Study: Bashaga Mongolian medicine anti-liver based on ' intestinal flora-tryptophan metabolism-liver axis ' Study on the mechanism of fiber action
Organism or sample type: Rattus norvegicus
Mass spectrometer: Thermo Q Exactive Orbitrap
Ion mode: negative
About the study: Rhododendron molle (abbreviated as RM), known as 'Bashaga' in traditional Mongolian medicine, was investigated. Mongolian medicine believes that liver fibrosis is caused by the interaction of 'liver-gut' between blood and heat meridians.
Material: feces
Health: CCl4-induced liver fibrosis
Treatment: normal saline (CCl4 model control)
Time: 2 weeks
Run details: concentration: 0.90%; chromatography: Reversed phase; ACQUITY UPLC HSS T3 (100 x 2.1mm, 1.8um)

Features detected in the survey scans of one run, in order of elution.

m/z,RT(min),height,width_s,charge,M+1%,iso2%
373.089,2.43,6.5e4,8,-,-,-
267.018,2.43,6.4e4,8,-,-,-
276.073,2.43,6.4e4,13,-,-,-
501.147,2.43,6.3e4,10,-,-,-
285.073,2.43,6.2e4,17,-,-,-
309.029,2.43,6.2e4,8,-,-,-
235.082,2.43,6.1e4,13,-,-,-
361.126,2.43,5.8e4,10,-,-,-
332.147,2.43,5.4e4,8,-,-,-
359.146,2.43,5.3e4,10,-,-,-
371.194,2.43,5.2e4,10,-,-,-
345.131,2.43,5.1e4,17,-,-,-
277.003,2.43,4.9e4,13,-,-,-
241.119,2.43,4.9e4,30,-,-,-
234.992,2.43,4.7e4,13,-,-,-
226.083,2.43,4.6e4,10,-,-,-
312.095,2.43,4.4e4,21,-,-,-
267.074,2.47,3.1e5,8,-,-,-
204.981,2.47,2.7e5,8,-,-,-
307.050,2.47,2.6e5,10,-,-,-
277.039,2.47,2.4e5,13,-,-,-
529.141,2.47,2.1e5,10,-,-,-
248.023,2.47,2.1e5,13,-,-,-
204.087,2.47,2.0e5,13,-,-,-
272.078,2.47,1.9e5,13,-,-,-
839.231,2.47,1.9e5,8,-,-,-
340.151,2.47,1.9e5,8,-,-,-
677.179,2.47,1.8e5,10,-,-,-
278.034,2.47,1.7e5,15,-,-,-
266.090,2.47,1.7e5,8,-,-,-
203.056,2.47,1.6e5,8,-,-,-
254.078,2.47,1.6e5,10,-,-,-
363.112,2.47,1.5e5,8,-,-,-
515.126,2.47,1.4e5,8,-,-,-
305.081,2.47,1.3e5,15,-,-,-
243.099,2.47,1.3e5,17,-,-,-
235.028,2.47,1.1e5,11,-,-,-
210.088,2.47,1.1e5,10,-,-,-
258.062,2.47,1.0e5,13,-,-,-
319.097,2.47,9.9e4,15,-,-,-
